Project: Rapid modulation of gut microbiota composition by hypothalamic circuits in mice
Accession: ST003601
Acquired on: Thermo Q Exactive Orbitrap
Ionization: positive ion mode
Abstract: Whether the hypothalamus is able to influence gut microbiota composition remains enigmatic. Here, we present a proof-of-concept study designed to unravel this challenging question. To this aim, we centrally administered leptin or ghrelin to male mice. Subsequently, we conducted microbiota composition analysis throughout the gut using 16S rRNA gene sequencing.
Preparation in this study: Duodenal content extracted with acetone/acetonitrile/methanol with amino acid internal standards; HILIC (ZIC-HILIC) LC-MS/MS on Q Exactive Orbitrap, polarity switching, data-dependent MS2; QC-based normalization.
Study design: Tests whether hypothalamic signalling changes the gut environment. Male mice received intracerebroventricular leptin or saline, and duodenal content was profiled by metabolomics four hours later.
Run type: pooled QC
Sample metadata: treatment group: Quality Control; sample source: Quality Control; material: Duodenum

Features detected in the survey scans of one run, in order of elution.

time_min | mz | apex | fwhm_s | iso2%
15.11 | 384.772 | 6.7e5 | 16 | -
15.11 | 169.061 | 3.6e5 | 45 | -
15.11 | 322.212 | 1.9e5 | 13 | -
15.11 | 252.977 | 1.8e5 | 13 | -
15.11 | 127.032 | 1.8e5 | 208 | -
15.11 | 137.983 | 1.6e5 | 16 | -
15.11 | 194.048 | 1.1e5 | 13 | -
15.11 | 257.932 | 9.5e4 | 13 | -
15.11 | 176.103 | 6.2e4 | 141 | -
15.11 | 124.043 | 5.7e4 | 109 | -
15.11 | 259.113 | 5.4e4 | 22 | -
15.11 | 308.091 | 4.2e4 | 29 | -
15.11 | 226.155 | 3.8e4 | 48 | -
15.17 | 100.076 | 1.8e6 | 45 | -
15.17 | 294.181 | 1.1e6 | 13 | -
15.17 | 88.076 | 7.7e5 | 61 | -
15.17 | 317.218 | 3.7e5 | 13 | -
15.17 | 227.114 | 3.4e5 | 29 | -
15.17 | 197.103 | 3.0e5 | 16 | -
15.17 | 389.250 | 2.3e5 | 13 | -
15.17 | 142.939 | 2.1e5 | 29 | -
15.17 | 389.236 | 1.1e5 | 19 | -
15.17 | 123.100 | 8.1e4 | 67 | -
15.17 | 212.103 | 5.0e4 | 67 | -
15.17 | 145.985 | 5.0e4 | 99 | -
15.17 | 149.071 | 4.0e4 | 45 | -
15.17 | 214.253 | 3.7e4 | 32 | -
15.22 | 361.198 | 4.4e5 | 13 | -
15.22 | 345.249 | 2.7e5 | 13 | -
15.22 | 180.102 | 1.6e5 | 125 | -
15.22 | 600.371 | 1.6e5 | 13 | -
15.22 | 352.296 | 1.5e5 | 215 | -
15.22 | 357.249 | 1.3e5 | 42 | -
15.22 | 190.107 | 1.1e5 | 35 | -
15.22 | 181.072 | 9.9e4 | 35 | -
15.22 | 183.965 | 9.7e4 | 29 | -
15.22 | 151.087 | 8.5e4 | 137 | -
15.22 | 210.112 | 8.4e4 | 77 | -
15.22 | 132.107 | 7.9e4 | 51 | -
15.22 | 136.043 | 7.2e4 | 51 | -
15.22 | 377.299 | 7.2e4 | 160 | -
15.22 | 166.072 | 6.3e4 | 86 | -
15.22 | 326.004 | 5.8e4 | 26 | -
15.22 | 245.186 | 5.7e4 | 38 | -
15.22 | 174.113 | 5.4e4 | 35 | -
15.22 | 271.074 | 5.2e4 | 26 | -
15.22 | 154.990 | 5.0e4 | 32 | -
15.22 | 189.102 | 4.5e4 | 89 | -
15.22 | 147.115 | 3.9e4 | 16 | -
15.22 | 183.085 | 3.5e4 | 26 | -
15.22 | 188.128 | 3.4e4 | 22 | -
15.27 | 397.219 | 1.4e5 | 16 | -
15.27 | 432.280 | 9.8e4 | 70 | -
15.27 | 118.091 | 4.9e4 | 196 | -
15.27 | 228.122 | 3.5e4 | 38 | -
15.33 | 240.170 | 1.3e6 | 16 | -
15.33 | 144.982 | 9.4e5 | 118 | -
15.33 | 326.182 | 5.5e5 | 13 | -
15.33 | 114.081 | 6.4e4 | 54 | -
15.33 | 212.139 | 4.2e4 | 32 | -
15.33 | 89.079 | 3.7e4 | 32 | -
15.38 | 319.140 | 1.9e6 | 13 | -
15.38 | 114.063 | 6.0e5 | 38 | -
15.38 | 188.139 | 2.6e5 | 22 | -
15.38 | 359.240 | 2.5e5 | 29 | -
15.38 | 184.108 | 1.4e5 | 13 | -
15.38 | 471.292 | 5.3e4 | 19 | -
15.38 | 92.037 | 4.3e4 | 273 | -
15.43 | 416.261 | 3.1e5 | 16 | -
15.43 | 189.135 | 2.9e5 | 13 | -
15.43 | 375.235 | 2.0e5 | 19 | -
15.43 | 200.103 | 1.1e5 | 22 | -
15.49 | 72.081 | 6.5e5 | 16 | -
15.49 | 146.604 | 1.2e5 | 13 | -
15.49 | 413.214 | 1.0e5 | 13 | -
15.54 | 317.218 | 1.1e6 | 13 | -
15.54 | 361.244 | 4.6e5 | 16 | -
15.54 | 347.228 | 4.6e5 | 13 | -
15.54 | 478.743 | 2.3e5 | 16 | -
15.54 | 356.192 | 1.9e5 | 16 | -
15.54 | 389.250 | 1.7e5 | 16 | -
15.54 | 167.118 | 1.5e5 | 22 | -
15.54 | 159.113 | 1.4e5 | 19 | -
15.54 | 152.107 | 7.5e4 | 163 | -
15.54 | 146.096 | 4.6e4 | 54 | -
15.54 | 373.313 | 4.3e4 | 45 | -
15.54 | 113.107 | 4.2e4 | 38 | -
15.54 | 354.279 | 4.0e4 | 16 | -
15.54 | 294.227 | 4.0e4 | 48 | -
15.59 | 190.097 | 3.8e5 | 19 | -
15.59 | 401.160 | 1.2e5 | 13 | -
15.59 | 723.855 | 5.5e4 | 13 | -
15.59 | 141.958 | 5.5e4 | 54 | -
15.65 | 442.277 | 1.0e5 | 16 | -
15.65 | 90.977 | 7.0e4 | 45 | -
15.65 | 142.948 | 4.3e4 | 38 | -
15.65 | 146.060 | 3.5e4 | 64 | -
15.70 | 383.203 | 3.9e5 | 16 | -
15.70 | 107.967 | 1.9e5 | 48 | -
15.70 | 384.772 | 1.8e5 | 19 | -
